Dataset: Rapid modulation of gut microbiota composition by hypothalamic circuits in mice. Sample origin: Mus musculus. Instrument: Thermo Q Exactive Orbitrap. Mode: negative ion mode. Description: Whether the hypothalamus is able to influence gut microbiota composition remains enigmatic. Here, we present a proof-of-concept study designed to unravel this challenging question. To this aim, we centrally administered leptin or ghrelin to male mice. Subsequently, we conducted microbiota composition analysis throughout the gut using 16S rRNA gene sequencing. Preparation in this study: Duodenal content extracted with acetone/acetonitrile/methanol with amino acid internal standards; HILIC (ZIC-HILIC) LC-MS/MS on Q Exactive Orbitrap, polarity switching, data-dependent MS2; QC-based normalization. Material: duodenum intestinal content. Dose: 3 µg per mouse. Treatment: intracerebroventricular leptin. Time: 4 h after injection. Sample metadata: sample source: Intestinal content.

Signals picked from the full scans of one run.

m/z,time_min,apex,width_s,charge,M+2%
714.510,6.79,6.8e5,13,-,-
139.008,6.79,2.4e5,13,-,-
859.534,6.90,1.9e5,13,-,-
271.127,6.90,1.4e5,29,-,-
861.553,6.95,7.2e5,13,1,-
835.529,6.95,2.2e5,19,-,-
91.027,6.95,1.8e5,26,-,-
91.990,6.95,1.6e5,29,-,-
79.955,6.95,8.5e4,29,-,-
128.825,7.01,5.4e5,19,-,-
79.954,7.01,9.2e4,16,-,-
482.255,7.01,8.1e4,19,-,-
129.076,7.01,7.9e4,16,-,-
129.073,7.01,7.6e4,13,-,-
144.925,7.01,6.0e4,52,-,-
514.347,7.06,6.9e5,16,-,-
496.271,7.06,2.1e5,19,-,-
79.957,7.06,1.2e5,16,-,-
229.007,7.11,7.4e5,19,-,-
723.480,7.11,3.9e5,16,2,-
68.996,7.17,6.5e5,26,-,-
115.005,7.17,5.8e5,13,-,-
706.313,7.17,5.2e5,16,1,-
257.078,7.17,2.5e5,13,-,-
338.972,7.17,1.8e5,13,-,-
207.995,7.17,1.4e5,10,-,-
724.986,7.17,8.2e4,13,-,-
263.140,7.22,2.6e5,10,-,-
409.236,7.22,1.0e5,29,-,-
182.978,7.22,9.4e4,16,-,-
72.993,7.22,7.6e4,56,-,-
141.925,7.22,7.4e4,30,-,-
136.016,7.22,3.2e4,23,-,-
358.045,7.28,5.9e5,13,-,-
221.031,7.28,5.1e5,13,-,-
834.529,7.28,4.3e5,13,1,-
541.265,7.28,3.7e5,13,1,-
168.015,7.28,2.0e5,16,-,-
418.027,7.28,1.6e5,16,-,-
200.995,7.28,1.0e5,13,-,-
177.042,7.28,8.5e4,33,-,-
96.961,7.28,6.3e4,23,-,-
230.988,7.33,4.7e5,16,-,-
810.531,7.33,4.7e5,13,-,-
232.986,7.33,3.9e5,10,-,-
277.156,7.33,3.5e5,13,-,-
241.980,7.33,2.3e5,20,-,-
146.047,7.33,1.5e5,59,-,-
133.021,7.33,1.1e5,26,-,-
113.001,7.33,8.3e4,56,-,-
190.055,7.33,8.2e4,33,-,-
222.027,7.33,5.6e4,33,-,-
293.175,7.33,5.0e4,26,-,-
191.011,7.33,4.6e4,33,-,-
126.924,7.39,5.5e5,16,-,-
124.926,7.39,4.3e5,13,-,-
252.935,7.39,3.2e5,13,-,-
782.367,7.39,2.8e5,13,-,-
249.007,7.39,2.5e5,10,-,-
430.011,7.39,2.4e5,13,-,-
135.020,7.39,1.7e5,56,-,-
305.046,7.39,1.7e5,13,-,-
428.013,7.39,1.7e5,13,-,-
425.277,7.39,1.2e5,16,-,-
100.013,7.39,6.4e4,33,-,-
90.987,7.39,3.9e4,33,-,-
302.007,7.44,4.4e5,13,-,-
222.765,7.44,4.2e5,16,-,-
300.009,7.44,4.1e5,13,-,-
488.101,7.44,3.7e5,13,-,-
224.763,7.44,3.2e5,16,-,-
254.933,7.44,2.8e5,16,-,-
220.767,7.44,1.7e5,13,-,-
133.010,7.44,1.3e5,23,-,-
84.991,7.44,9.1e4,59,-,-
118.905,7.44,7.2e4,56,-,-
84.944,7.44,6.0e4,26,-,-
244.986,7.44,5.4e4,30,-,-
151.041,7.44,5.3e4,26,-,-
80.964,7.44,5.0e4,26,-,-
182.923,7.44,5.0e4,33,-,-
160.063,7.44,4.4e4,29,-,-
115.041,7.44,4.2e4,30,-,-
189.078,7.44,3.6e4,26,-,-
158.992,7.44,3.4e4,23,-,-
162.895,7.44,3.0e4,20,-,-
266.088,7.50,7.2e5,13,-,-
315.039,7.50,6.3e5,13,-,-
178.816,7.50,5.4e5,13,-,-
283.078,7.50,5.3e5,16,-,-
176.818,7.50,3.2e5,13,-,-
180.814,7.50,2.1e5,13,-,-
220.083,7.50,1.5e5,16,-,-
360.196,7.50,1.2e5,20,-,-
121.031,7.50,1.0e5,56,-,-
84.010,7.50,6.4e4,26,-,-
94.005,7.50,6.1e4,56,-,-
193.072,7.50,5.5e4,16,-,-
165.032,7.50,5.2e4,30,-,-
63.993,7.50,4.9e4,16,-,-
157.052,7.50,3.8e4,23,-,-
134.019,7.55,7.6e5,59,-,-
286.604,7.55,6.6e5,10,-,-
135.972,7.55,4.9e5,55,-,-
207.995,7.55,2.9e5,20,-,-
91.028,7.55,2.7e5,33,-,-
130.931,7.55,1.7e5,39,-,-
129.057,7.55,1.5e5,75,-,-
178.978,7.55,1.5e5,59,-,-
124.956,7.55,1.4e5,36,-,-
340.224,7.55,1.3e5,16,-,-
138.021,7.55,9.2e4,56,-,-
159.067,7.55,7.9e4,59,-,-
232.932,7.55,7.6e4,23,-,-
131.073,7.55,6.8e4,59,-,-
121.006,7.55,6.4e4,59,-,-
116.908,7.55,6.3e4,33,-,-
327.233,7.55,5.8e4,30,-,-
122.026,7.55,5.7e4,26,-,-
91.021,7.55,5.7e4,59,-,-
242.052,7.55,5.5e4,26,-,-
140.037,7.55,5.4e4,29,-,-
102.021,7.55,5.2e4,33,-,-
354.922,7.55,4.7e4,16,-,-
150.036,7.55,4.6e4,26,-,-
122.001,7.55,4.2e4,26,-,-
236.005,7.60,7.5e5,39,-,-
68.996,7.60,7.3e5,13,-,-
111.010,7.60,6.7e5,42,-,-
325.041,7.60,5.7e5,23,-,-
160.045,7.60,3.5e5,66,-,-
182.983,7.60,2.6e5,59,-,-
187.039,7.60,2.5e5,13,-,-
182.981,7.60,2.0e5,56,-,-
214.057,7.60,2.0e5,13,-,-
413.277,7.60,1.4e5,16,-,-
133.010,7.60,1.4e5,39,-,-
137.037,7.60,7.7e4,33,-,-
196.055,7.60,7.0e4,26,-,-
137.026,7.60,6.8e4,59,-,-
136.053,7.60,6.2e4,33,-,-
352.924,7.60,6.1e4,26,-,-
168.982,7.60,5.6e4,29,-,-
73.971,7.60,5.2e4,33,-,-
239.030,7.60,5.0e4,33,-,-
128.961,7.60,4.4e4,29,-,-
88.005,7.60,4.4e4,29,-,-
137.000,7.60,3.2e4,16,-,-
498.289,7.66,6.6e5,13,1,-
261.128,7.66,6.1e5,23,-,-
305.013,7.66,6.0e5,20,1,-
71.014,7.66,5.1e5,36,-,-
318.963,7.66,4.6e5,29,-,-
320.960,7.66,2.9e5,29,-,-
155.000,7.66,2.7e5,52,-,-
90.980,7.66,2.5e5,33,-,-
83.026,7.66,2.1e5,56,-,-
297.046,7.66,2.0e5,20,-,-
118.024,7.66,1.9e5,59,-,-
182.998,7.66,1.8e5,52,-,-
147.031,7.66,1.4e5,52,-,-
184.994,7.66,1.4e5,82,-,-
218.965,7.66,1.2e5,75,-,-
463.150,7.66,1.1e5,13,-,-
155.875,7.66,9.9e4,33,-,-
162.984,7.66,9.2e4,62,-,-
193.036,7.66,7.9e4,46,-,-
158.083,7.66,6.8e4,36,-,-
142.983,7.66,5.7e4,16,-,-
171.067,7.66,5.3e4,33,-,-
144.068,7.66,5.3e4,69,-,-
255.088,7.66,5.2e4,42,-,-
173.058,7.66,4.9e4,33,-,-
172.027,7.66,4.3e4,33,-,-
208.055,7.66,4.1e4,33,-,-
134.866,7.71,8.2e5,33,-,-
86.000,7.71,6.8e5,55,-,-
132.993,7.71,5.6e5,66,-,-
281.051,7.71,5.1e5,26,1,-
136.864,7.71,3.9e5,33,-,-
85.030,7.71,2.8e5,46,-,-
66.010,7.71,2.4e5,52,-,-
152.997,7.71,1.7e5,69,-,-
279.233,7.71,1.5e5,69,-,-
192.035,7.71,1.4e5,29,-,-
145.052,7.71,1.1e5,78,-,-
263.041,7.71,9.1e4,23,-,-
138.861,7.71,8.1e4,29,-,-
182.047,7.71,7.8e4,49,-,-
144.003,7.71,7.5e4,46,-,-
152.987,7.71,7.4e4,36,-,-
125.037,7.71,6.3e4,95,-,-
166.016,7.71,5.8e4,52,-,-
117.057,7.71,5.3e4,69,-,-
506.325,7.77,3.5e5,13,-,-
90.981,7.77,2.9e5,53,-,-
113.026,7.77,2.6e5,29,-,-
276.036,7.77,2.5e5,23,-,-
295.609,7.77,2.4e5,10,-,-
130.052,7.77,1.9e5,62,-,-
73.030,7.77,1.8e5,42,-,-
175.086,7.77,1.6e5,26,-,-
124.956,7.77,1.5e5,23,-,-
239.078,7.77,1.1e5,19,-,-
674.324,7.77,8.3e4,16,-,-
134.001,7.77,8.2e4,56,-,-
157.873,7.77,8.0e4,33,-,-
153.032,7.77,7.4e4,49,-,-
90.994,7.77,6.8e4,29,-,-
283.264,7.77,6.8e4,26,-,-
279.036,7.77,6.7e4,23,-,-
138.972,7.77,6.5e4,29,-,-
296.981,7.77,6.0e4,33,-,-
496.273,7.77,5.9e4,19,-,-
289.068,7.77,4.5e4,59,-,-
302.968,7.82,7.4e5,13,-,-
690.319,7.82,6.9e5,13,-,-
87.009,7.82,5.7e5,23,-,-
304.965,7.82,4.6e5,13,-,-
321.046,7.82,3.7e5,19,-,-
597.304,7.82,2.5e5,16,-,-
336.929,7.82,2.1e5,13,-,-
256.949,7.82,1.9e5,16,-,-
234.008,7.82,1.9e5,13,-,-
127.005,7.82,9.1e4,23,-,-
100.005,7.82,8.9e4,42,-,-
401.291,7.82,5.6e4,20,-,-
125.026,7.82,4.6e4,56,-,-
207.052,7.88,4.9e5,59,-,-
220.083,7.88,4.0e5,26,-,-
91.028,7.88,2.5e5,33,-,-
174.013,7.88,2.0e5,52,-,-
433.246,7.88,1.8e5,13,-,-
96.010,7.88,1.2e5,52,-,-
467.301,7.88,9.1e4,49,-,-
187.099,7.88,7.4e4,52,-,-
126.021,7.88,7.0e4,59,-,-
156.006,7.88,6.8e4,56,-,-
142.052,7.88,6.0e4,62,-,-
218.104,7.88,5.6e4,33,-,-
313.239,7.88,4.6e4,26,-,-
399.262,7.93,4.1e5,10,-,-
208.986,7.93,3.8e5,39,-,-
283.078,7.93,3.6e5,13,-,-
166.995,7.93,3.2e5,62,-,-
90.028,7.93,2.8e5,69,-,-
210.984,7.93,2.4e5,59,-,-
245.984,7.93,2.0e5,26,-,-
113.990,7.93,1.8e5,69,-,-
273.020,7.93,1.8e5,36,-,-
144.993,7.93,1.1e5,59,-,-
139.005,7.93,8.2e4,52,-,-
124.016,7.93,6.6e4,39,-,-
109.042,7.93,5.0e4,13,-,-
231.932,7.98,8.1e5,16,-,-
190.929,7.98,3.2e5,20,-,-
256.059,7.98,3.1e5,10,-,-
149.046,7.98,3.0e5,20,-,-
169.052,7.98,2.9e5,16,-,-
140.987,7.98,2.4e5,23,-,-
326.209,7.98,2.3e5,23,-,-
229.006,7.98,1.4e5,17,-,-
146.940,7.98,1.4e5,33,-,-
172.099,7.98,1.0e5,56,-,-
161.010,7.98,8.4e4,49,-,-
158.083,7.98,8.1e4,20,-,-
154.016,7.98,6.9e4,33,-,-
128.961,7.98,6.2e4,10,-,-
431.232,7.98,5.8e4,27,-,-
190.055,7.98,5.7e4,27,-,-
281.249,7.98,4.0e4,20,-,-
155.011,8.04,7.1e5,10,-,-
317.641,8.04,1.5e5,13,-,-
84.944,8.04,4.5e4,13,-,-
141.925,8.04,3.8e4,13,-,-
852.579,8.09,5.3e5,10,-,-
82.961,8.09,3.7e5,13,-,-
471.283,8.09,7.7e4,17,-,-
148.025,8.09,2.7e4,33,-,-
115.041,8.09,2.2e4,20,-,-
411.261,8.15,1.8e5,14,-,-
150.024,8.15,1.5e5,10,-,-
256.094,8.21,2.1e5,10,-,-
348.193,8.21,1.7e5,24,-,-
429.272,8.21,7.5e4,27,-,-
397.246,8.26,6.6e5,17,1,-
441.272,8.26,3.3e5,13,-,-
800.547,8.26,3.0e5,13,-,-
514.324,8.26,1.2e5,13,-,-
143.036,8.26,9.4e4,17,-,-
346.199,8.26,8.2e4,20,-,-
272.125,8.26,5.9e4,20,-,-
344.219,8.32,7.3e5,13,1,-
627.374,8.32,5.8e5,10,-,-
358.199,8.32,5.1e5,13,-,-
332.165,8.32,3.3e5,13,-,-
475.256,8.32,1.6e5,10,-,-
526.324,8.32,1.2e5,10,-,-
378.204,8.32,1.1e5,29,-,-
173.096,8.32,8.6e4,20,-,-
816.577,8.32,4.2e4,17,-,-
213.125,8.38,4.3e5,13,-,-
430.275,8.38,2.7e4,17,-,-
334.177,8.43,5.0e5,13,1,-
184.075,8.43,3.7e5,16,-,-
182.013,8.43,2.6e5,13,-,-
144.104,8.43,1.4e5,26,-,-
455.248,8.43,1.2e5,23,-,-
238.130,8.43,1.2e5,10,-,-
186.072,8.43,1.1e5,20,-,-
211.094,8.43,1.1e5,16,-,-
279.084,8.43,9.7e4,10,-,-
776.548,8.43,6.2e4,13,-,-
195.101,8.43,6.1e4,13,-,-
68.996,8.48,4.4e5,13,-,-
592.226,8.48,3.3e5,22,1,-
91.027,8.48,2.5e5,16,-,-
778.563,8.48,1.7e5,16,1,-
528.282,8.48,1.3e5,16,-,-
324.193,8.48,1.3e5,13,-,-
255.072,8.48,1.2e5,16,-,-
296.607,8.48,8.7e4,16,-,-
155.000,8.54,6.9e5,13,-,-
266.088,8.54,6.7e5,16,-,-
412.220,8.54,6.6e5,13,-,-
440.251,8.54,6.3e5,19,-,-
140.987,8.54,6.1e5,22,-,-
135.032,8.54,5.9e5,16,-,-
527.319,8.54,5.7e5,13,-,-
209.067,8.54,5.6e5,13,-,-
344.183,8.54,5.1e5,9,-,-
415.220,8.54,4.9e5,9,-,-
415.256,8.54,4.8e5,13,-,-
362.175,8.54,4.3e5,13,-,-
119.036,8.54,3.4e5,19,-,-
486.293,8.54,3.4e5,13,1,-
237.025,8.54,3.3e5,13,-,-
248.114,8.54,3.2e5,23,-,-
461.241,8.54,3.0e5,19,-,-
90.981,8.54,2.7e5,26,-,-
99.010,8.54,2.4e5,19,-,-
405.214,8.54,2.3e5,9,-,-
372.214,8.54,2.2e5,26,-,-
188.094,8.54,2.2e5,26,-,-
182.982,8.54,2.1e5,49,-,-
220.083,8.54,2.0e5,23,-,-
231.136,8.54,2.0e5,13,-,-
137.106,8.54,1.9e5,9,-,-
500.309,8.54,1.9e5,13,-,-
429.236,8.54,1.9e5,9,-,-
276.018,8.54,1.8e5,9,-,-
101.026,8.54,1.8e5,16,-,-
567.351,8.54,1.7e5,9,-,-
268.083,8.54,1.7e5,13,-,-
423.262,8.54,1.6e5,13,-,-
312.193,8.54,1.6e5,13,-,-
120.014,8.54,1.5e5,29,-,-
475.219,8.54,1.5e5,13,-,-
111.010,8.54,1.5e5,16,-,-
456.283,8.54,1.4e5,16,-,-
406.198,8.54,1.3e5,16,-,-
497.076,8.54,1.1e5,13,-,-
124.993,8.54,1.1e5,19,-,-
546.320,8.54,1.0e5,13,-,-
403.202,8.54,9.2e4,13,-,-
415.203,8.54,7.5e4,16,-,-
542.318,8.54,6.6e4,19,-,-
113.001,8.54,6.4e4,52,-,-
502.268,8.54,6.4e4,26,-,-
132.014,8.54,6.0e4,13,-,-
128.961,8.54,5.6e4,16,-,-
171.067,8.54,5.3e4,13,-,-
239.078,8.54,5.3e4,33,-,-
302.172,8.54,5.0e4,13,-,-
144.031,8.54,4.3e4,23,-,-
400.165,8.59,6.7e5,10,-,-
227.141,8.59,5.5e5,19,-,-
324.151,8.59,3.8e5,10,-,-
71.014,8.59,3.5e5,32,-,-
512.268,8.59,2.8e5,19,1,-
191.021,8.59,2.5e5,16,-,-
147.031,8.59,2.2e5,16,-,-
135.972,8.59,2.2e5,16,-,-
112.053,8.59,2.0e5,26,-,-
528.238,8.59,1.6e5,13,-,-
289.069,8.59,1.4e5,13,-,-
442.267,8.59,1.4e5,26,-,-
130.931,8.59,1.3e5,19,-,-
152.987,8.59,1.2e5,10,-,-
187.943,8.59,1.2e5,13,-,-
236.005,8.59,1.1e5,16,-,-
524.298,8.59,9.3e4,19,-,-
172.959,8.59,8.2e4,16,-,-
557.331,8.59,8.1e4,16,-,-
453.230,8.59,7.9e4,13,-,-
72.993,8.59,7.4e4,32,-,-
103.005,8.59,6.6e4,39,-,-
102.021,8.59,5.6e4,23,-,-
122.977,8.59,5.1e4,19,-,-
139.005,8.59,4.6e4,26,-,-
